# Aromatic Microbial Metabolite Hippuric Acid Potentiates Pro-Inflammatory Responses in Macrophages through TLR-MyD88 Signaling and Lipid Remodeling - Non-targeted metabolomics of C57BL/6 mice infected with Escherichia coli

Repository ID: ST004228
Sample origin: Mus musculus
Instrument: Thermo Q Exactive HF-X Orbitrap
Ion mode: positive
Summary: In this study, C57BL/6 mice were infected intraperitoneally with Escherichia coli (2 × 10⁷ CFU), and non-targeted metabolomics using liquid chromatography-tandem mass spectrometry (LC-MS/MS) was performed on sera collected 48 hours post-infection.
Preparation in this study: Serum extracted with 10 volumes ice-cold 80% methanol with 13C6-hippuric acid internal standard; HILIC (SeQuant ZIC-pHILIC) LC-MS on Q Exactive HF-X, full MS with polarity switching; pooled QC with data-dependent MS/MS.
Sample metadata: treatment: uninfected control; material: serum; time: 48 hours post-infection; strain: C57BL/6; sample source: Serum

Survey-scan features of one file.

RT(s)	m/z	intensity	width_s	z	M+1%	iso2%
827	193.9983	2.5e7	33	-	-	-
828	175.1194	9.5e6	5	-	-	-
832	177.1026	1.6e7	11	1	11	-
832	104.0709	9.7e6	8	-	-	-
834	176.9716	5.0e7	24	-	-	-
834	160.0761	4.0e7	27	1	10	-
834	110.0716	6.9e6	17	-	-	-
841	177.1025	1.3e7	7	-	-	-
843	175.1193	2.3e8	14	1	7	-
844	185.1276	2.2e7	14	-	-	-
845	194.0850	6.7e6	28	-	-	-
858	104.0709	1.0e7	15	-	-	-
861	193.9983	2.4e7	48	-	-	-
864	122.0815	6.6e6	14	-	-	-
869	104.0709	9.4e6	8	-	-	-
876	104.0709	9.0e6	5	-	-	-
877	59.0607	7.1e6	14	-	-	-
878	104.0708	1.0e7	7	-	-	-
879	156.0771	1.9e7	23	-	-	-
887	122.0814	6.7e6	23	-	-	-
887	59.0607	6.6e6	5	1	2	-
891	149.0237	7.9e6	95	-	-	-
898	122.0815	7.0e6	12	-	-	-
902	104.0709	1.1e7	6	-	-	-
905	194.0850	6.8e6	8	-	-	-
913	193.9983	2.3e7	8	-	-	-
913	104.0709	1.0e7	16	-	-	-
913	194.0850	7.0e6	8	-	-	-
919	104.0709	9.6e6	3	-	-	-
926	176.9717	4.6e7	9	-	-	-
926	149.0237	7.6e6	14	-	-	-
927	212.0955	7.1e7	101	-	-	-
928	104.0709	1.0e7	12	-	-	-
928	194.0850	6.9e6	9	-	-	-
928	122.0815	6.6e6	8	-	-	-
934	212.0956	7.2e7	9	-	-	-
936	149.0237	7.6e6	64	-	-	-
938	194.0851	6.9e6	9	-	-	-
940	122.0815	7.0e6	26	-	-	-
945	104.0709	1.0e7	15	-	-	-
950	128.9538	1.8e7	7	-	-	-
950	64.0161	1.0e7	5	-	-	-
953	62.9821	1.5e7	3	-	-	-
953	198.9537	1.3e7	26	-	-	-
956	62.9820	3.3e7	6	-	-	-
956	64.0161	3.3e7	6	-	-	-
957	220.9356	9.7e6	31	-	-	-
957	242.9175	7.5e6	27	-	-	-
959	128.9537	3.9e8	3	-	-	-
959	62.9820	4.3e7	7	-	-	-
960	64.0160	4.6e7	4	-	-	-
960	105.0426	8.6e6	22	-	-	-
961	106.9718	8.8e6	11	-	-	-
963	62.9820	5.9e7	6	-	-	-
964	318.9005	2.1e7	17	-	-	-
964	358.9189	1.3e7	17	-	-	-
964	380.9008	1.1e7	17	1	6	3
964	212.9362	1.1e7	18	1	3	-
964	552.8115	8.5e6	15	1	7	-
965	274.9106	9.8e7	17	1	2	1
965	340.8825	5.9e7	17	-	-	-
965	62.9820	5.8e7	4	-	-	-
965	446.8469	2.5e7	16	-	-	-
965	296.9186	2.0e7	18	1	4	2
965	274.9364	2.0e7	19	1	3	-
965	486.8395	1.2e7	15	1	5	-
965	526.8840	7.6e6	17	-	-	-
965	424.8648	7.2e6	16	-	-	-
965	402.8830	6.6e6	17	1	5	-
966	380.8750	3.6e7	17	1	4	2
967	128.9537	5.9e8	15	-	-	-
967	234.9182	1.3e8	19	1	2	1
967	168.9463	1.3e8	19	-	-	-
967	62.9820	6.2e7	6	-	-	-
967	64.0160	5.5e7	6	1	2	-
969	64.0160	5.3e7	13	1	2	-
970	62.9820	6.0e7	8	-	-	-
970	208.9389	1.1e7	18	-	-	-
970	106.9718	9.7e6	10	-	-	-
972	128.9537	5.2e8	7	-	-	-
972	106.9718	8.6e6	6	-	-	-
974	64.0160	3.5e7	4	-	-	-
974	144.9277	2.7e7	6	-	-	-
975	62.9820	3.3e7	4	-	-	-
976	250.8921	8.0e6	10	1	2	6
978	144.9278	3.7e7	4	1	1	7
978	62.9820	2.8e7	4	-	-	-
978	176.9716	1.3e7	8	-	-	-
978	78.9559	8.6e6	6	-	-	-
978	184.9203	7.9e6	8	-	-	-
979	184.9204	7.5e6	9	-	-	-
980	144.9278	3.3e7	7	1	1	7
983	160.9018	8.9e6	12	-	-	-
988	94.9299	8.6e6	8	-	-	-
990	250.0515	7.8e6	18	1	8	5
992	176.9717	2.6e7	15	-	-	-
992	193.9983	1.3e7	15	-	-	-
1005	176.9717	3.6e7	13	-	-	-
1005	193.9983	1.8e7	13	-	-	-
1005	104.0709	8.8e6	6	-	-	-
1005	194.0850	6.8e6	5	-	-	-
1011	104.0709	9.6e6	3	-	-	-
1012	193.9983	1.9e7	9	-	-	-
1012	122.0815	7.3e6	14	-	-	-
1012	194.0850	7.0e6	9	-	-	-
1013	118.0866	6.6e6	18	-	-	-
1014	176.9717	3.7e7	9	-	-	-
1016	149.0237	8.0e6	33	-	-	-
1017	104.0709	1.0e7	17	-	-	-
1020	122.0815	7.4e6	15	1	4	-
1021	176.9717	3.8e7	11	-	-	-
1022	193.9983	1.9e7	11	-	-	-
1022	198.9537	8.5e6	121	-	-	-
1024	194.0850	7.2e6	10	-	-	-
1029	194.0850	7.4e6	11	-	-	-
1034	212.0956	7.3e7	55	-	-	-
1036	122.0815	6.8e6	16	-	-	-
1038	193.9983	2.0e7	16	-	-	-
1040	104.0709	1.0e7	17	-	-	-
1040	194.0851	7.5e6	6	-	-	-
1041	176.9717	4.0e7	6	-	-	-
1049	193.9983	2.0e7	13	-	-	-
1053	176.9717	4.0e7	10	1	1	-
1063	104.0709	9.3e6	5	-	-	-
1065	176.9716	4.0e7	16	-	-	-
1066	122.0815	6.5e6	13	-	-	-
1070	193.9983	2.1e7	16	1	1	-
1075	193.9983	2.1e7	8	-	-	-
1075	194.0850	8.7e6	8	-	-	-
1075	213.0988	6.5e6	150	-	-	-
1077	149.0237	7.3e6	28	-	-	-
1081	176.9716	4.2e7	8	-	-	-
1081	194.0850	8.0e6	13	1	8	-
1084	193.9983	2.1e7	13	-	-	-
1090	176.9716	4.1e7	5	-	-	-
1094	194.0850	7.2e6	7	-	-	-
1095	149.0237	6.8e6	26	-	-	-
1096	104.0709	9.2e6	5	-	-	-
1099	176.9716	4.3e7	20	-	-	-
1100	193.9983	2.2e7	26	-	-	-
1100	104.0709	9.6e6	17	-	-	-
1112	352.9357	1.0e7	119	-	-	-
1113	212.0955	8.7e7	100	-	-	-
1113	194.0850	8.2e6	19	-	-	-
1114	104.0709	8.1e6	5	-	-	-
1120	176.9717	4.1e7	6	-	-	-
1120	193.9983	2.1e7	6	-	-	-
1120	194.0851	7.4e6	6	-	-	-
1127	176.9717	4.2e7	10	-	-	-
1127	194.0851	7.4e6	10	-	-	-
1128	193.9983	2.1e7	10	-	-	-
1137	104.0709	9.0e6	7	-	-	-
1144	104.0709	8.9e6	15	-	-	-
1146	176.9717	8.7e6	8	-	-	-
1155	104.0709	9.3e6	11	-	-	-
1157	149.0237	1.5e7	18	-	-	-
1157	172.1336	8.3e6	28	1	9	-
1159	338.3422	8.3e6	14	1	24	3
1171	104.0709	8.4e6	12	-	-	-
1177	149.0238	7.5e6	12	-	-	-
1177	114.0917	6.5e6	6	-	-	-
1179	212.0957	1.7e7	10	-	-	-
1182	104.0709	8.2e6	17	-	-	-
1187	149.0237	7.7e6	6	-	-	-
1189	114.0917	6.7e6	13	-	-	-
1194	149.0237	7.7e6	6	-	-	-
1196	114.0917	6.6e6	16	-	-	-
1215	149.0237	8.0e6	21	-	-	-
1215	114.0917	6.6e6	24	-	-	-
1224	149.0237	7.5e6	8	-	-	-
1236	149.0237	7.9e6	10	-	-	-
1236	114.0917	6.8e6	28	-	-	-
1244	149.0237	7.6e6	21	-	-	-
1257	114.0917	6.6e6	14	-	-	-
1257	135.1019	6.4e6	15	-	-	-
1259	212.0956	9.9e6	8	-	-	-
1259	239.1395	6.8e6	8	-	-	-
1273	212.0956	1.1e7	14	-	-	-
1273	149.0238	7.9e6	15	-	-	-
1273	239.1395	7.5e6	13	-	-	-
1279	239.1395	7.3e6	6	-	-	-
1280	151.0969	6.8e6	12	-	-	-
1280	135.1019	6.7e6	37	-	-	-
1288	149.0237	7.8e6	17	-	-	-
1289	114.0917	6.6e6	20	-	-	-
1293	239.1395	7.9e6	13	-	-	-
1297	212.0956	1.1e7	23	-	-	-
1302	104.0709	6.5e6	10	-	-	-
1305	151.0969	6.8e6	25	-	-	-
1305	135.1019	6.5e6	8	-	-	-
1306	88.0759	7.1e6	8	-	-	-
1311	135.1019	6.8e6	9	-	-	-
1312	151.0969	7.0e6	8	-	-	-
1313	239.1395	8.2e6	8	-	-	-
1313	88.0760	8.1e6	6	-	-	-
1314	149.0238	7.6e6	10	-	-	-
1317	151.0968	6.7e6	8	-	-	-
1321	88.0759	9.2e6	12	-	-	-
1321	149.0237	7.7e6	14	-	-	-
1321	104.0709	7.5e6	18	-	-	-
